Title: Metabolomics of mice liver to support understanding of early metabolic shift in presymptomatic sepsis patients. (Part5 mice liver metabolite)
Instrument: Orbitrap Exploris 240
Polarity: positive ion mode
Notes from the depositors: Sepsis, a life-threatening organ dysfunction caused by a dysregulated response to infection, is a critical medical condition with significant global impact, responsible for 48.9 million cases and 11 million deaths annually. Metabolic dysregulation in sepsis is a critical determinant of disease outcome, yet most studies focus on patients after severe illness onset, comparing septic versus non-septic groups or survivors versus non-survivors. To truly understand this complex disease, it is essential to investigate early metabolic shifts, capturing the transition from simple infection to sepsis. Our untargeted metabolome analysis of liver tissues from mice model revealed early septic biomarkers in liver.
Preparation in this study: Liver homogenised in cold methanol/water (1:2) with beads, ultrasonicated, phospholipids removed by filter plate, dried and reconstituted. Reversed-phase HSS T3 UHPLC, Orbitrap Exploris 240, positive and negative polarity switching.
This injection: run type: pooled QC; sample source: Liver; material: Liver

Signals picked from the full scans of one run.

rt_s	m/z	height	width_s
434	293.186	8.2e6	3
434	218.211	3.9e6	3
434	315.168	1.8e6	3
434	827.979	2.8e6	3
434	827.812	1.9e6	3
434	709.983	1.6e6	3
435	183.078	3.1e6	3
435	828.312	1.8e6	3
435	709.840	1.7e6	3
436	830.314	1.7e6	3
436	356.254	1.4e6	3
436	161.096	3.2e6	3
438	225.043	2.0e6	3
438	231.207	1.9e6	3
438	211.094	1.5e6	3
438	367.238	2.2e6	3
440	163.133	1.3e7	3
440	107.070	6.1e6	3
440	89.060	4.2e6	3
440	227.125	1.9e6	3
440	172.133	1.8e6	3
443	171.149	2.6e7	3
443	322.210	4.6e6	3
443	300.228	3.5e6	3
443	489.178	1.9e6	3
443	467.196	1.7e6	3
444	200.164	5.4e6	3
444	254.173	2.6e6	3
444	255.207	2.3e6	3
444	243.088	1.7e6	3
445	774.799	1.8e6	3
446	487.295	3.1e6	3
446	350.181	1.7e6	3
448	202.078	2.1e6	15
448	798.215	1.4e6	4
450	771.037	6.2e6	3
450	770.836	4.8e6	3
450	771.237	4.3e6	3
450	642.698	3.8e6	3
450	771.438	2.2e6	4
450	771.637	2.1e6	3
450	770.634	2.0e6	3
450	643.033	2.0e6	3
450	642.364	2.0e6	3
450	642.531	3.4e6	3
453	187.126	1.1e7	3
453	240.079	1.8e6	2
454	214.090	4.9e6	3
456	364.197	7.9e6	3
456	369.152	4.1e6	3
456	287.149	2.1e6	3
456	214.180	1.9e6	3
458	181.122	1.8e6	3
459	246.243	6.3e6	3
460	683.546	3.6e6	3
460	820.053	3.1e6	3
460	683.379	2.8e6	3
460	87.044	2.2e6	3
460	820.253	2.2e6	3
460	819.852	2.2e6	3
460	683.880	2.0e6	3
460	820.454	1.4e6	3
461	332.161	2.5e6	3
463	259.238	1.5e6	3
463	226.180	1.3e7	3
463	244.191	5.0e6	3
463	266.173	2.7e6	3
463	251.128	2.3e6	4
464	233.117	2.4e6	4
464	299.062	1.5e6	3
465	228.196	7.2e7	3
465	250.178	2.4e7	3
465	282.204	2.2e7	3
465	211.169	6.2e6	3
465	193.159	5.8e6	3
465	175.148	3.4e6	3
465	266.152	2.6e6	3
465	229.180	2.4e6	3
465	107.049	1.5e6	3
466	163.112	1.4e7	3
466	135.080	2.1e6	3
467	87.080	2.2e7	8
469	223.064	3.7e7	3
469	263.056	6.1e6	3
469	224.063	4.7e6	3
469	225.061	3.6e6	3
469	225.043	1.4e6	3
470	448.218	1.9e6	3
472	158.154	4.6e6	3
473	327.008	1.8e7	3
473	73.065	8.6e6	64
473	251.000	5.5e6	3
473	331.002	5.4e6	3
473	174.992	1.5e6	3
475	393.286	5.9e6	3
475	376.260	2.1e6	3
478	225.149	1.5e6	3
479	239.162	5.9e6	3
479	83.085	5.7e6	3
479	199.169	5.1e6	3
481	338.342	1.0e7	20
481	360.324	3.0e6	20
481	209.154	1.4e6	3
481	101.096	4.4e6	6
482	274.274	3.0e7	3
484	87.080	3.0e7	19
484	415.212	1.4e7	3
484	432.238	8.8e6	3
484	101.096	5.6e6	4
484	302.269	1.6e6	3
485	249.206	1.8e6	5
487	87.080	2.8e7	3
488	287.269	9.2e6	3
488	231.159	3.1e6	3
488	171.102	2.0e6	3
488	288.290	4.0e6	3
488	227.164	2.2e6	3
488	209.154	1.6e6	3
489	256.227	2.7e6	4
490	191.143	3.0e6	3
490	172.170	2.1e6	3
491	101.096	6.2e6	9
493	279.102	1.3e7	4
493	251.070	3.1e6	4
496	325.144	5.6e6	3
496	601.375	1.7e6	3
496	223.064	7.0e6	3
496	101.096	6.3e6	5
496	297.082	3.0e6	3
496	535.335	1.8e6	3
496	491.309	1.7e6	3
497	288.290	1.7e6	3
500	623.388	2.1e6	3
500	645.401	1.4e6	4
500	579.362	3.3e6	3
500	601.375	2.8e6	3
501	101.096	5.7e6	9
501	513.322	4.0e6	3
501	535.335	3.9e6	4
501	557.348	3.6e6	3
502	491.309	3.5e6	3
502	469.296	3.1e6	3
502	327.078	2.5e6	3
502	447.283	2.1e6	3
502	788.480	1.7e6	3
502	231.159	1.5e6	3
502	425.270	1.4e6	4
503	700.427	2.3e6	3
503	744.453	2.2e6	3
503	656.401	2.1e6	3
503	612.374	1.7e6	3
504	87.080	2.5e7	10
504	309.206	1.7e6	3
505	345.275	3.0e6	3
506	239.164	1.8e6	3
509	324.275	2.9e6	4
509	343.296	3.1e6	3
510	101.096	5.0e6	7
511	299.162	3.4e6	3
511	161.096	3.0e6	3
511	277.180	2.6e6	3
511	354.285	1.9e6	3
511	203.107	1.7e6	3
518	302.305	4.2e6	3
519	101.096	4.9e6	6
520	245.175	6.4e6	3
520	115.039	4.7e6	3
520	171.102	3.2e6	3
522	87.080	2.4e7	3
526	249.185	3.4e6	3
527	73.065	6.8e6	5
527	72.081	6.0e6	66
529	430.346	2.3e8	3
529	842.659	7.8e7	3
529	377.299	2.3e7	3
529	825.633	2.0e7	3
529	847.615	1.2e7	3
529	435.302	1.1e7	4
529	359.288	6.5e6	3
529	395.309	5.7e6	3
529	358.282	4.5e6	3
529	93.630	3.4e6	2
529	429.340	2.0e6	4
529	93.741	1.7e6	2
529	841.653	1.4e6	3
529	87.080	2.8e7	7
529	73.065	7.8e6	80
529	444.362	1.6e6	4
529	315.301	1.5e6	4
530	202.078	1.8e6	6
530	783.553	1.5e6	3
530	331.248	1.1e7	3
530	101.096	5.2e6	16
531	371.240	1.6e7	3
531	313.144	7.8e6	3
532	205.086	5.0e6	5
532	335.125	1.4e6	3
532	149.023	7.7e6	4
532	91.054	2.1e6	3
532	163.039	1.8e6	4
533	279.159	6.8e6	4
533	244.227	5.8e6	3
535	361.222	1.7e6	3
536	259.190	4.8e6	4
536	87.080	2.6e7	3
536	200.201	1.1e7	3
536	389.112	3.0e6	4
536	297.082	2.8e6	3
536	222.183	1.5e6	3
538	87.080	2.6e7	3
538	149.023	1.7e7	3
538	279.159	1.5e7	3
538	205.086	1.4e7	3
538	163.039	4.3e6	4
538	301.141	3.4e6	3
540	185.117	2.0e6	4
542	271.227	1.5e6	5
543	297.204	3.1e6	3
544	257.211	3.8e6	5
544	191.086	1.6e6	3
544	87.080	2.6e7	7
545	371.240	7.1e7	5
545	331.248	4.1e7	4
545	349.259	1.4e7	5
545	366.285	1.1e7	5
546	101.096	5.5e6	12
546	387.215	4.3e6	5
546	380.301	3.2e6	4
546	87.080	2.9e7	11
548	416.367	1.4e6	3
550	440.268	2.4e6	3
551	336.311	2.1e6	4
551	443.205	2.0e6	4
553	72.081	5.6e6	80
554	273.185	1.5e6	4
555	746.510	1.5e6	8
556	399.235	3.9e6	5
556	297.204	4.2e7	4
556	257.211	2.7e7	4
556	275.222	2.1e7	4
556	460.294	3.4e6	4
556	380.337	3.2e6	4
556	571.418	2.5e6	3
556	183.174	2.4e6	4
556	313.178	2.2e6	5
556	359.243	2.2e6	5
556	292.248	1.6e6	3
556	787.982	1.5e6	5
558	251.201	3.8e6	4
558	746.563	1.4e6	11
561	424.364	4.1e6	4
561	504.320	3.2e6	4
565	548.347	1.7e6	4
565	101.096	5.4e6	7
565	468.390	4.4e6	4
565	381.298	4.4e6	11
565	427.267	2.8e6	7
565	422.311	1.8e6	5
567	359.316	2.7e6	11
568	87.080	2.6e7	4
569	512.416	2.7e6	4
571	587.367	1.8e6	8
572	556.442	1.5e6	4
573	403.233	2.2e6	4
573	565.354	2.2e6	7
573	87.080	2.8e7	8
573	247.227	2.5e6	4
573	543.340	2.3e6	8
574	101.096	5.6e6	15
575	521.327	2.3e6	8
575	499.314	2.2e6	8
576	477.301	1.6e6	8
577	325.199	2.1e6	5
577	285.206	1.6e6	4
579	804.490	1.5e6	9
580	427.267	2.5e6	5
580	760.464	1.4e6	9
580	203.128	1.5e6	4
581	287.222	1.8e7	7
581	245.175	5.6e6	4
581	309.204	1.9e6	7
581	217.143	1.6e6	4
584	199.169	2.2e7	4
584	111.117	1.0e7	4
584	304.248	7.6e6	5
585	101.096	5.3e6	6
598	568.340	7.4e6	4
602	87.080	2.8e7	11
602	544.340	9.1e6	4
602	101.096	5.4e6	18
602	520.340	2.5e7	4
602	402.358	1.9e6	4
614	72.081	4.7e6	8
617	251.047	6.2e6	5
618	73.065	6.5e6	4
619	72.081	4.4e6	6
623	101.096	5.4e6	18
626	72.081	4.7e6	10
629	101.096	5.2e6	3
638	73.065	6.5e6	3
638	101.096	5.2e6	18
642	73.065	6.4e6	4
645	73.065	6.1e6	3
650	101.096	5.1e6	14
652	73.065	6.4e6	5
663	73.065	6.4e6	18
665	522.356	1.4e6	5
667	391.284	3.1e6	12
671	275.258	2.1e6	5
672	654.332	1.7e6	5
679	101.096	5.2e6	4
680	73.065	6.7e6	17
689	72.081	4.9e6	100
690	101.096	5.4e6	20
690	677.335	1.5e6	121
693	682.290	2.2e6	121
694	73.065	6.4e6	7
701	101.096	5.1e6	5
707	87.080	2.6e7	5
713	87.080	2.8e7	8
713	73.065	6.7e6	32
713	101.096	5.2e6	5
715	440.410	4.6e6	5
721	101.096	5.1e6	9
727	490.426	1.6e6	126
729	101.096	5.1e6	5
731	87.080	2.7e7	22
731	101.096	5.2e6	7
731	256.264	4.1e6	6
738	87.080	2.7e7	17
749	73.065	6.3e6	10
760	101.096	5.3e6	22
761	73.065	6.4e6	18
772	87.080	2.6e7	3
772	73.065	6.2e6	7
772	101.096	5.2e6	9
781	72.081	4.9e6	64
781	353.266	1.3e7	6
781	331.284	7.0e6	7
781	313.274	3.2e6	7
781	348.311	1.4e6	7
783	73.065	6.7e6	22
783	101.096	5.1e6	6
787	101.096	5.1e6	6
790	87.080	2.7e7	7
798	73.065	5.8e6	4
800	101.096	5.4e6	11
809	72.081	4.6e6	28
811	101.096	5.3e6	7
814	73.065	6.4e6	13
817	101.096	5.2e6	10
824	101.096	5.3e6	3
825	73.065	5.9e6	6
825	72.081	4.6e6	7
827	101.096	5.1e6	6
827	73.065	6.5e6	9
829	87.080	2.7e7	12
834	101.096	5.3e6	5
839	101.096	5.2e6	3
842	87.080	2.8e7	9
845	101.096	5.2e6	8
854	87.080	2.7e7	55
862	101.096	5.1e6	5
866	101.096	5.1e6	4
877	73.065	6.3e6	37
877	312.326	2.7e6	16
880	101.096	5.2e6	13
884	101.096	5.3e6	14
